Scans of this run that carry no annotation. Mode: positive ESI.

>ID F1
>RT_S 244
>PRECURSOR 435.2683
|Ion m/z|INTENSITY|
|:-:|:-:|
|101.057|11|
|106.076|9|
|131.072|11|
|149.094|10|
|166.092|11|
|173.053|10|
|203.073|11|
|203.124|10|
|209.164|10|
|240.117|12|
|261.115|10|
|267.144|9|
|313.210|9|
|335.177|16|
|342.298|10|
|363.201|10|
|365.694|11|
|373.206|11|
|378.239|16|
|392.279|10|
|415.229|13|
|417.259|15|
|418.160|13|
|419.203|14|
|427.771|13|
|433.224|26|
|433.263|20|
|435.269|100|
END

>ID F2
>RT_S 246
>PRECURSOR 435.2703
|Ion m/z|INTENSITY|
|:-:|:-:|
|97.066|10|
|111.078|10|
|114.099|9|
|133.103|10|
|137.091|19|
|201.154|10|
|208.066|9|
|209.078|12|
|232.072|9|
|233.156|10|
|252.172|9|
|253.013|10|
|254.078|10|
|254.135|11|
|261.115|10|
|262.133|10|
|289.095|9|
|319.154|14|
|347.027|12|
|377.195|10|
|386.112|9|
|408.129|11|
|415.195|10|
|417.254|14|
|432.733|11|
|433.224|20|
|433.307|21|
|435.270|100|
END

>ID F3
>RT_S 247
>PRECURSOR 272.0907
|Ion m/z|INTENSITY|
|:-:|:-:|
|85.068|28|
|107.052|28|
|111.043|40|
|139.008|32|
|149.133|32|
|157.089|29|
|159.071|31|
|165.007|26|
|166.976|27|
|175.093|32|
|183.067|31|
|185.009|26|
|207.129|26|
|208.061|30|
|210.107|32|
|211.132|37|
|212.198|100|
|213.203|38|
|217.067|43|
|227.232|29|
|232.084|30|
|240.142|39|
|247.059|32|
|251.105|29|
|255.168|29|
|260.100|29|
|270.183|27|
|272.094|92|
END

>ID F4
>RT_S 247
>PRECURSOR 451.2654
|Ion m/z|INTENSITY|
|:-:|:-:|
|97.102|15|
|109.100|16|
|133.089|16|
|143.107|15|
|209.081|20|
|234.077|19|
|235.092|15|
|245.138|25|
|261.106|32|
|261.256|15|
|288.168|15|
|289.169|15|
|307.112|16|
|334.171|14|
|353.022|15|
|365.713|18|
|379.182|15|
|396.137|15|
|399.491|17|
|403.120|18|
|405.107|15|
|413.254|16|
|448.267|15|
|449.174|20|
|449.216|21|
|449.251|54|
|449.705|15|
|451.267|100|
END

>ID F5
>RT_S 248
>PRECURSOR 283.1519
|Ion m/z|INTENSITY|
|:-:|:-:|
|81.072|9|
|91.060|7|
|107.087|7|
|117.069|9|
|119.052|7|
|129.093|8|
|140.965|8|
|175.153|7|
|187.101|8|
|197.088|7|
|205.114|8|
|215.057|8|
|221.156|12|
|223.095|12|
|229.161|8|
|238.151|8|
|239.165|8|
|241.126|8|
|249.157|7|
|250.166|9|
|259.073|7|
|264.111|8|
|265.124|8|
|266.205|7|
|267.198|8|
|281.144|8|
|281.207|10|
|283.151|100|
END

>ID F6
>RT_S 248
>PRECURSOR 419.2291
|Ion m/z|INTENSITY|
|:-:|:-:|
|97.102|13|
|111.077|18|
|125.096|47|
|129.093|12|
|157.082|15|
|167.072|19|
|171.102|52|
|175.099|18|
|181.051|18|
|186.992|12|
|188.120|13|
|189.114|31|
|213.112|51|
|217.207|12|
|227.126|51|
|228.134|12|
|231.122|100|
|232.128|16|
|241.130|15|
|245.138|52|
|246.140|13|
|271.130|13|
|285.122|16|
|383.210|23|
|401.218|75|
|402.219|40|
|403.216|24|
|417.223|19|
END

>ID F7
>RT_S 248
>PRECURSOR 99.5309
|Ion m/z|INTENSITY|
|:-:|:-:|
|88.024|100|
|97.011|94|
END

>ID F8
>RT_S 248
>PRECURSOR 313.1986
|Ion m/z|INTENSITY|
|:-:|:-:|
|95.081|8|
|97.101|9|
|101.061|10|
|109.100|10|
|139.072|8|
|141.131|9|
|149.059|10|
|149.092|9|
|151.084|9|
|165.124|11|
|170.063|8|
|194.090|9|
|205.126|9|
|210.115|8|
|212.202|17|
|213.085|8|
|215.092|9|
|217.078|8|
|223.202|8|
|226.069|9|
|238.100|10|
|258.110|8|
|259.083|9|
|269.203|8|
|295.141|12|
|302.197|9|
|311.145|30|
|313.199|100|
END

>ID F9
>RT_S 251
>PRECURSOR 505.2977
|Ion m/z|INTENSITY|
|:-:|:-:|
|117.091|6|
|125.095|5|
|151.106|5|
|153.052|5|
|166.084|5|
|189.104|5|
|189.148|5|
|215.128|8|
|227.126|9|
|228.132|7|
|245.139|10|
|261.114|9|
|262.118|14|
|267.155|7|
|269.112|7|
|333.145|6|
|334.176|6|
|359.166|6|
|387.206|5|
|389.252|6|
|447.293|17|
|481.238|7|
|487.252|19|
|490.256|9|
|495.195|6|
|503.215|7|
|503.283|15|
|505.298|100|
END

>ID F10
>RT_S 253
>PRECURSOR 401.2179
|Ion m/z|INTENSITY|
|:-:|:-:|
|95.084|43|
|109.077|45|
|155.117|43|
|157.097|51|
|165.129|40|
|167.063|45|
|174.120|40|
|174.138|38|
|182.053|39|
|189.110|48|
|193.120|47|
|194.132|41|
|197.116|44|
|213.115|38|
|229.136|46|
|230.145|39|
|245.109|41|
|250.115|41|
|251.073|42|
|285.204|100|
|299.239|47|
|329.174|39|
|335.709|39|
|349.984|41|
|353.216|37|
|365.241|37|
|367.179|38|
|399.260|70|
END

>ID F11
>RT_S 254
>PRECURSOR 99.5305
|Ion m/z|INTENSITY|
|:-:|:-:|
|88.019|94|
|89.741|34|
|90.523|82|
|96.984|13|
|99.528|100|
END

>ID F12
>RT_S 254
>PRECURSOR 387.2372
|Ion m/z|INTENSITY|
|:-:|:-:|
|93.066|18|
|99.082|18|
|107.087|21|
|123.044|19|
|131.054|18|
|143.108|23|
|153.091|18|
|163.069|22|
|183.096|19|
|189.110|29|
|190.110|17|
|194.157|19|
|199.074|26|
|223.116|24|
|266.107|19|
|273.047|21|
|282.132|24|
|283.253|18|
|284.256|19|
|331.148|23|
|335.177|18|
|339.146|18|
|345.661|22|
|369.265|25|
|372.234|19|
|376.246|20|
|385.207|25|
|387.232|100|
END

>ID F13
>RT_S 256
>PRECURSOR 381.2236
|Ion m/z|INTENSITY|
|:-:|:-:|
|95.082|22|
|121.039|22|
|149.095|20|
|153.128|21|
|158.103|19|
|163.105|21|
|191.036|25|
|194.093|21|
|231.100|21|
|239.051|21|
|247.162|21|
|272.110|32|
|275.120|22|
|279.148|20|
|282.159|22|
|283.086|27|
|308.156|23|
|313.217|22|
|323.187|24|
|324.174|21|
|335.166|23|
|345.223|22|
|352.181|25|
|359.126|25|
|361.216|21|
|363.245|23|
|379.211|84|
|381.224|100|
END

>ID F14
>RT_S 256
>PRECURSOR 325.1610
|Ion m/z|INTENSITY|
|:-:|:-:|
|93.067|46|
|99.043|53|
|131.085|51|
|135.080|49|
|139.116|45|
|153.025|49|
|181.047|44|
|195.081|51|
|216.106|43|
|225.145|43|
|241.040|43|
|242.089|61|
|244.159|47|
|247.266|45|
|250.015|52|
|265.098|55|
|267.111|43|
|269.164|52|
|271.101|44|
|272.751|43|
|273.110|43|
|278.182|46|
|285.267|48|
|305.106|63|
|323.100|43|
|323.131|51|
|323.200|62|
|325.161|100|
END

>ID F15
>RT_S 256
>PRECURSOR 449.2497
|Ion m/z|INTENSITY|
|:-:|:-:|
|125.097|39|
|133.059|31|
|194.087|33|
|195.104|38|
|207.094|32|
|223.092|45|
|225.115|32|
|233.123|70|
|245.137|31|
|249.116|35|
|251.130|49|
|269.174|32|
|272.068|31|
|287.186|36|
|291.207|33|
|295.149|33|
|309.160|31|
|320.109|35|
|367.122|38|
|373.168|31|
|398.234|33|
|402.200|34|
|406.085|36|
|411.275|33|
|441.178|31|
|443.195|53|
|447.234|35|
|447.262|100|
END

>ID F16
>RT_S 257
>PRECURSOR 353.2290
|Ion m/z|INTENSITY|
|:-:|:-:|
|113.062|28|
|149.089|30|
|150.097|28|
|159.121|31|
|165.063|38|
|187.057|33|
|217.099|35|
|217.121|35|
|222.107|29|
|241.105|30|
|242.182|37|
|248.127|35|
|252.039|34|
|268.189|35|
|271.174|29|
|275.117|33|
|278.182|35|
|287.162|34|
|295.136|36|
|306.171|39|
|315.158|30|
|318.282|38|
|331.102|31|
|335.119|65|
|335.186|33|
|335.217|37|
|337.155|31|
|353.230|100|
END

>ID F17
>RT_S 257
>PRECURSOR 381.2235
|Ion m/z|INTENSITY|
|:-:|:-:|
|82.024|40|
|99.116|37|
|107.085|38|
|121.043|42|
|129.056|42|
|137.058|40|
|139.054|41|
|149.055|44|
|167.071|37|
|195.106|55|
|224.104|41|
|233.931|42|
|244.112|39|
|249.116|51|
|265.140|100|
|279.079|39|
|295.201|43|
|306.182|42|
|321.118|41|
|326.209|39|
|333.194|43|
|340.665|42|
|353.198|41|
|363.164|42|
|364.182|42|
|371.134|39|
|379.213|56|
|379.219|55|
END

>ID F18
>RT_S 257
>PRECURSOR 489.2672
|Ion m/z|INTENSITY|
|:-:|:-:|
|121.098|59|
|124.077|58|
|149.131|50|
|161.058|76|
|168.107|56|
|177.114|58|
|213.115|84|
|227.128|58|
|232.133|55|
|236.070|50|
|261.102|76|
|265.137|54|
|283.150|52|
|295.238|62|
|301.171|62|
|334.234|50|
|335.180|100|
|343.173|50|
|347.183|54|
|358.216|50|
|421.064|54|
|428.265|50|
|432.477|52|
|453.249|89|
|471.267|86|
|472.275|50|
|487.292|62|
|487.339|63|
END

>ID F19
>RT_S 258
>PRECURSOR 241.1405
|Ion m/z|INTENSITY|
|:-:|:-:|
|95.051|40|
|99.043|53|
|99.080|30|
|105.031|37|
|117.089|48|
|135.078|40|
|153.106|43|
|158.063|35|
|160.061|47|
|165.073|42|
|168.985|35|
|181.050|37|
|181.130|32|
|183.064|40|
|183.169|35|
|187.133|40|
|197.096|29|
|199.116|39|
|207.114|51|
|213.042|32|
|221.083|45|
|222.106|100|
|223.128|45|
|223.149|39|
|226.919|37|
|230.096|34|
|230.117|37|
|232.126|43|
END

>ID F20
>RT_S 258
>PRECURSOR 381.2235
|Ion m/z|INTENSITY|
|:-:|:-:|
|85.897|19|
|93.068|16|
|107.083|36|
|123.041|20|
|149.126|19|
|166.105|20|
|175.125|21|
|183.131|17|
|192.025|17|
|201.039|20|
|205.094|19|
|207.100|17|
|207.143|18|
|211.129|16|
|238.098|16|
|263.135|15|
|277.120|15|
|281.177|17|
|308.197|16|
|309.148|19|
|323.186|15|
|327.191|16|
|339.219|16|
|343.108|16|
|361.201|28|
|379.227|56|
|379.670|16|
|381.226|100|
END

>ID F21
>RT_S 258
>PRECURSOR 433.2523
|Ion m/z|INTENSITY|
|:-:|:-:|
|97.103|16|
|99.043|13|
|137.095|13|
|153.096|13|
|179.068|15|
|180.082|13|
|191.066|14|
|209.040|17|
|223.155|13|
|225.112|13|
|227.135|14|
|241.139|13|
|255.059|17|
|277.140|14|
|287.108|16|
|287.142|14|
|294.056|14|
|323.089|16|
|325.106|14|
|325.185|15|
|355.175|15|
|377.224|14|
|385.170|14|
|389.184|14|
|389.686|15|
|394.158|16|
|431.234|23|
|433.258|100|
END

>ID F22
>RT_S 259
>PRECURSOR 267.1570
|Ion m/z|INTENSITY|
|:-:|:-:|
|81.068|15|
|83.082|16|
|95.088|17|
|100.985|14|
|130.963|15|
|147.079|18|
|149.089|18|
|158.113|18|
|165.091|17|
|168.063|15|
|183.034|15|
|195.226|19|
|196.067|19|
|201.087|14|
|205.097|17|
|208.000|17|
|208.092|26|
|209.110|14|
|214.092|22|
|221.185|14|
|225.144|18|
|231.139|25|
|234.093|21|
|241.996|23|
|248.133|17|
|249.144|18|
|265.150|22|
|267.158|100|
END

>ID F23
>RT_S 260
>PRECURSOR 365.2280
|Ion m/z|INTENSITY|
|:-:|:-:|
|125.099|13|
|133.101|14|
|143.052|15|
|149.058|15|
|162.059|13|
|167.079|18|
|174.133|13|
|193.085|12|
|196.128|15|
|213.164|18|
|223.100|30|
|236.214|15|
|252.042|15|
|257.155|18|
|290.124|12|
|295.235|15|
|309.093|18|
|325.200|14|
|329.246|15|
|336.213|14|
|342.169|13|
|345.120|12|
|349.114|14|
|350.178|12|
|356.128|14|
|363.188|23|
|363.215|40|
|365.229|100|
END

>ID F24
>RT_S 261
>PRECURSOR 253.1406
|Ion m/z|INTENSITY|
|:-:|:-:|
|111.080|24|
|115.088|25|
|123.115|18|
|125.059|16|
|126.105|18|
|137.129|25|
|152.145|18|
|169.055|15|
|179.148|14|
|181.134|21|
|181.978|20|
|189.093|20|
|205.000|26|
|206.202|19|
|207.140|20|
|209.115|28|
|210.052|19|
|210.104|29|
|211.144|24|
|213.109|21|
|216.100|27|
|227.136|16|
|229.195|22|
|232.102|19|
|235.175|14|
|236.180|21|
|243.118|15|
|253.141|100|
END

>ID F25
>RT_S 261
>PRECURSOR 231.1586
|Ion m/z|INTENSITY|
|:-:|:-:|
|107.087|24|
|115.069|18|
|129.086|19|
|149.131|24|
|150.134|21|
|159.121|20|
|166.128|19|
|167.146|71|
|168.143|18|
|175.106|20|
|177.127|24|
|178.071|22|
|179.095|24|
|185.135|14|
|191.094|21|
|195.140|15|
|197.096|30|
|198.134|23|
|199.082|26|
|204.101|30|
|208.086|21|
|209.061|34|
|210.107|27|
|213.156|24|
|216.141|27|
|221.046|26|
|223.072|22|
|231.160|100|
END

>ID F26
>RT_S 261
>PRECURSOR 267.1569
|Ion m/z|INTENSITY|
|:-:|:-:|
|95.084|18|
|97.104|23|
|124.048|19|
|125.095|29|
|127.075|14|
|133.103|18|
|151.118|20|
|159.119|16|
|160.009|17|
|169.125|14|
|176.989|15|
|182.010|17|
|182.997|16|
|192.074|17|
|197.055|21|
|215.054|17|
|225.068|22|
|236.104|15|
|240.997|13|
|244.103|24|
|245.105|19|
|246.128|15|
|248.109|18|
|249.141|14|
|251.127|14|
|251.197|16|
|265.066|14|
|267.154|100|
END

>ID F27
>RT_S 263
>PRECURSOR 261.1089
|Ion m/z|INTENSITY|
|:-:|:-:|
|97.105|9|
|113.054|12|
|130.046|13|
|147.079|9|
|151.091|11|
|178.169|10|
|187.072|11|
|189.134|9|
|202.110|11|
|205.086|13|
|213.083|8|
|216.141|10|
|221.970|9|
|227.063|12|
|230.105|12|
|231.109|14|
|233.074|11|
|236.137|11|
|239.116|14|
|243.121|9|
|245.074|9|
|247.028|11|
|248.143|14|
|250.138|13|
|255.072|7|
|255.139|9|
|259.080|8|
|261.108|100|
END

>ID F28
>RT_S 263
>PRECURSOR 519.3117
|Ion m/z|INTENSITY|
|:-:|:-:|
|145.071|14|
|153.096|14|
|155.107|14|
|168.112|11|
|177.124|14|
|221.117|13|
|225.127|13|
|227.132|12|
|240.099|14|
|285.132|22|
|306.157|18|
|307.150|19|
|360.408|12|
|363.133|12|
|365.193|12|
|373.186|15|
|375.270|15|
|447.293|62|
|448.294|22|
|452.258|12|
|459.673|11|
|462.241|12|
|498.491|11|
|501.279|13|
|517.210|13|
|517.280|65|
|517.342|12|
|519.311|100|
END

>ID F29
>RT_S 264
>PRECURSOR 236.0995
|Ion m/z|INTENSITY|
|:-:|:-:|
|93.069|22|
|100.967|26|
|107.093|26|
|107.937|28|
|115.079|40|
|125.096|50|
|163.109|30|
|168.070|28|
|170.032|28|
|171.035|28|
|171.099|35|
|177.002|24|
|184.091|37|
|189.112|26|
|194.135|24|
|201.098|31|
|203.081|28|
|205.094|24|
|209.052|21|
|212.047|28|
|213.167|23|
|215.098|24|
|217.087|23|
|218.200|28|
|227.055|90|
|232.102|28|
|232.831|27|
|236.096|100|
END

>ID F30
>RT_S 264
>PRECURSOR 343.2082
|Ion m/z|INTENSITY|
|:-:|:-:|
|97.066|10|
|133.103|9|
|153.069|11|
|179.108|10|
|180.138|20|
|183.174|13|
|187.090|12|
|191.105|10|
|193.118|12|
|195.168|11|
|199.132|17|
|217.147|13|
|227.067|13|
|236.094|10|
|245.071|30|
|245.105|10|
|273.087|9|
|273.111|10|
|273.241|9|
|291.111|18|
|293.118|11|
|306.176|11|
|313.144|9|
|324.690|10|
|326.249|13|
|333.151|10|
|341.283|10|
|343.210|100|
END

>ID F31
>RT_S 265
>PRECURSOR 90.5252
|Ion m/z|INTENSITY|
|:-:|:-:|
|79.017|24|
|88.004|7|
|88.024|100|
|89.017|22|
END

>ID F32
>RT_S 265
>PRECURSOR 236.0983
|Ion m/z|INTENSITY|
|:-:|:-:|
|97.102|7|
|107.085|7|
|125.092|5|
|125.109|4|
|144.109|5|
|146.058|4|
|148.056|5|
|151.113|6|
|153.091|6|
|170.068|4|
|171.103|4|
|179.111|5|
|183.027|4|
|189.110|5|
|191.143|4|
|192.143|4|
|195.079|4|
|197.057|4|
|209.047|7|
|213.100|5|
|225.074|4|
|227.058|19|
|227.093|4|
|228.108|4|
|233.040|4|
|236.098|100|
END

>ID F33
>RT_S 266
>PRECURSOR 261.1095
|Ion m/z|INTENSITY|
|:-:|:-:|
|84.963|22|
|117.078|21|
|121.104|24|
|125.101|17|
|137.026|18|
|141.088|15|
|150.051|15|
|171.103|10|
|178.066|24|
|181.055|19|
|192.072|22|
|196.033|15|
|197.108|23|
|207.143|18|
|212.058|9|
|216.056|19|
|228.126|17|
|230.093|16|
|231.182|9|
|240.093|17|
|242.092|23|
|246.131|25|
|251.067|12|
|257.043|2|
|259.166|15|
|259.253|13|
|261.112|100|
END

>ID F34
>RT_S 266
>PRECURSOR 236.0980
|Ion m/z|INTENSITY|
|:-:|:-:|
|97.100|8|
|108.032|9|
|109.102|6|
|110.107|6|
|111.082|8|
|125.103|8|
|126.100|7|
|143.105|7|
|151.057|8|
|167.086|6|
|175.109|6|
|179.037|8|
|189.115|14|
|191.141|8|
|192.052|8|
|193.130|7|
|195.082|6|
|205.063|9|
|206.087|6|
|209.044|11|
|210.053|8|
|213.097|7|
|215.104|8|
|219.142|6|
|223.101|8|
|227.062|16|
|227.103|8|
|236.097|100|
END

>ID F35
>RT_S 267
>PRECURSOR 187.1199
|Ion m/z|INTENSITY|
|:-:|:-:|
|95.084|32|
|100.969|21|
|127.985|29|
|145.042|31|
|147.928|26|
|154.068|36|
|161.058|38|
|163.128|27|
|163.964|37|
|164.116|28|
|165.065|35|
|165.119|40|
|177.074|26|
|181.972|23|
|182.064|33|
|187.118|100|
END

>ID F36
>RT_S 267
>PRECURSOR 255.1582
|Ion m/z|INTENSITY|
|:-:|:-:|
|107.083|23|
|117.091|18|
|125.096|24|
|139.114|30|
|155.088|19|
|156.103|18|
|165.070|24|
|183.059|19|
|191.042|21|
|194.129|19|
|197.080|18|
|201.129|21|
|206.082|19|
|213.080|22|
|214.083|19|
|219.138|21|
|220.221|19|
|222.047|19|
|225.119|21|
|227.055|18|
|235.144|19|
|236.100|100|
|237.151|19|
|238.151|23|
|239.036|20|
|242.827|20|
|245.101|52|
|246.072|32|
END

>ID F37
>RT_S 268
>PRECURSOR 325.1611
|Ion m/z|INTENSITY|
|:-:|:-:|
|99.077|20|
|119.083|23|
|121.105|22|
|127.115|22|
|145.064|20|
|145.097|23|
|151.111|20|
|160.094|20|
|165.086|24|
|171.103|24|
|184.067|22|
|187.166|23|
|211.089|20|
|211.135|20|
|247.047|20|
|250.141|23|
|263.200|25|
|265.134|25|
|265.180|25|
|278.212|21|
|289.180|22|
|291.113|28|
|291.199|30|
|303.156|25|
|307.248|26|
|323.185|59|
|323.226|22|
|325.162|100|
END

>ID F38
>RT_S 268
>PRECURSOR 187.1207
|Ion m/z|INTENSITY|
|:-:|:-:|
|74.973|34|
|98.002|25|
|102.874|28|
|125.041|31|
|141.098|27|
|142.095|26|
|142.180|11|
|145.959|22|
|146.930|24|
|159.101|27|
|161.116|23|
|163.111|24|
|163.981|40|
|165.063|8|
|168.099|40|
|171.102|23|
|174.078|12|
|177.925|39|
|187.119|100|
END

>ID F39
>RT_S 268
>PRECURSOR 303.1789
|Ion m/z|INTENSITY|
|:-:|:-:|
|97.062|44|
|107.091|41|
|111.080|34|
|111.113|39|
|115.037|41|
|115.073|44|
|116.040|36|
|122.103|41|
|123.082|32|
|135.118|29|
|137.062|36|
|142.073|28|
|153.126|100|
|167.105|39|
|171.138|45|
|175.112|32|
|190.025|33|
|191.176|43|
|230.118|32|
|241.149|31|
|243.109|49|
|245.065|41|
|253.105|32|
|279.053|41|
|284.216|33|
|285.174|68|
|291.129|45|
|299.181|51|
END

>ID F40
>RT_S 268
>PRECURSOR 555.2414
|Ion m/z|INTENSITY|
|:-:|:-:|
|93.067|16|
|155.093|16|
|183.061|16|
|193.058|15|
|225.086|16|
|228.097|15|
|228.160|14|
|267.162|23|
|287.156|15|
|311.164|17|
|316.669|14|
|324.178|18|
|358.088|15|
|359.140|14|
|381.152|26|
|384.237|18|
|395.254|15|
|409.178|49|
|441.229|15|
|531.994|17|
|535.323|23|
|541.205|15|
|552.200|16|
|552.397|15|
|553.241|14|
|553.307|30|
|553.343|15|
|555.241|100|
END

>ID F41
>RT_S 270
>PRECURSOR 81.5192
|Ion m/z|INTENSITY|
|:-:|:-:|
|79.016|100|
|79.519|29|
END

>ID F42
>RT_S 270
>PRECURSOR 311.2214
|Ion m/z|INTENSITY|
|:-:|:-:|
|93.073|67|
|109.101|61|
|125.023|49|
|133.099|53|
|159.129|48|
|169.089|58|
|172.083|48|
|193.133|52|
|194.130|53|
|201.169|62|
|209.124|53|
|211.168|56|
|221.115|47|
|232.124|60|
|234.044|60|
|234.191|56|
|264.234|60|
|272.161|57|
|275.130|47|
|280.108|48|
|292.149|51|
|293.133|46|
|293.206|75|
|293.242|49|
|294.221|48|
|295.217|51|
|304.124|48|
|311.218|100|
END

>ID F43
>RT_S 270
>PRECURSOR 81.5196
|Ion m/z|INTENSITY|
|:-:|:-:|
|79.017|100|
|79.052|39|
|79.137|12|
|79.176|23|
END

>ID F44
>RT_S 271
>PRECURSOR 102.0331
|Ion m/z|INTENSITY|
|:-:|:-:|
|79.017|70|
|79.109|6|
|80.018|8|
|82.017|9|
|88.023|100|
|89.024|20|
|90.887|4|
|91.025|19|
|97.029|17|
|100.032|9|
END

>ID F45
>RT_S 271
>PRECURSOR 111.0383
|Ion m/z|INTENSITY|
|:-:|:-:|
|88.006|36|
|88.024|68|
|91.007|57|
|97.031|45|
|98.964|29|
|100.015|100|
|109.019|53|
|111.036|47|
END

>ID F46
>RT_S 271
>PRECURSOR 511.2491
|Ion m/z|INTENSITY|
|:-:|:-:|
|99.049|15|
|102.062|16|
|117.097|16|
|155.108|16|
|162.070|15|
|166.094|15|
|184.074|23|
|186.079|15|
|188.085|14|
|203.135|14|
|213.115|17|
|225.113|18|
|249.147|14|
|267.125|28|
|314.110|14|
|343.684|15|
|347.150|17|
|353.228|24|
|391.740|15|
|409.188|14|
|448.276|23|
|482.715|15|
|508.296|21|
|509.262|25|
|509.284|20|
|509.306|39|
|509.318|25|
|511.254|100|
END

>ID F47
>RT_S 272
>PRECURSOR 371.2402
|Ion m/z|INTENSITY|
|:-:|:-:|
|111.038|2|
|111.086|3|
|119.089|3|
|129.090|3|
|142.099|3|
|152.056|2|
|160.114|2|
|167.071|3|
|169.099|3|
|186.100|3|
|187.115|3|
|201.129|3|
|216.119|3|
|237.111|3|
|255.094|2|
|273.715|3|
|287.145|3|
|312.095|3|
|329.126|3|
|329.196|4|
|330.184|3|
|333.165|3|
|336.202|3|
|340.121|3|
|343.081|4|
|357.094|4|
|369.275|5|
|371.240|100|
END

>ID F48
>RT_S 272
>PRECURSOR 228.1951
|Ion m/z|INTENSITY|
|:-:|:-:|
|83.086|19|
|91.056|19|
|93.069|21|
|95.045|20|
|95.086|39|
|97.103|23|
|107.046|20|
|109.096|17|
|111.082|18|
|115.071|19|
|129.093|24|
|133.096|16|
|135.071|16|
|155.102|24|
|163.934|17|
|166.125|16|
|173.124|16|
|175.149|32|
|183.083|18|
|186.984|28|
|187.128|18|
|189.011|18|
|193.157|34|
|204.089|25|
|211.128|16|
|211.169|37|
|213.103|18|
|228.193|100|
END

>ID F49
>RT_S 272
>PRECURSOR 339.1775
|Ion m/z|INTENSITY|
|:-:|:-:|
|85.907|14|
|96.084|18|
|109.102|29|
|111.040|20|
|123.077|17|
|125.059|14|
|132.049|15|
|167.109|13|
|171.100|15|
|183.137|19|
|192.085|16|
|197.071|16|
|218.144|17|
|223.057|17|
|247.078|17|
|249.204|13|
|251.158|15|
|263.167|18|
|271.127|18|
|285.116|16|
|287.102|14|
|303.135|15|
|303.194|14|
|321.178|17|
|330.175|20|
|334.686|13|
|337.206|14|
|339.181|100|
END

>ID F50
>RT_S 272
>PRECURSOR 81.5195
|Ion m/z|INTENSITY|
|:-:|:-:|
|79.019|100|
|79.323|36|
|79.476|23|
END

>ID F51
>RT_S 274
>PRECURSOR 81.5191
|Ion m/z|INTENSITY|
|:-:|:-:|
|79.017|100|
|79.499|14|
|79.952|12|
END

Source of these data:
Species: Homo sapiens
Acquired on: maXis
Method: maXis Impact, ESI positive
Material: hand skin swab
Time: 4 months after first collection (Time2)
Extract: ethanol-water (1:1)
Dataset: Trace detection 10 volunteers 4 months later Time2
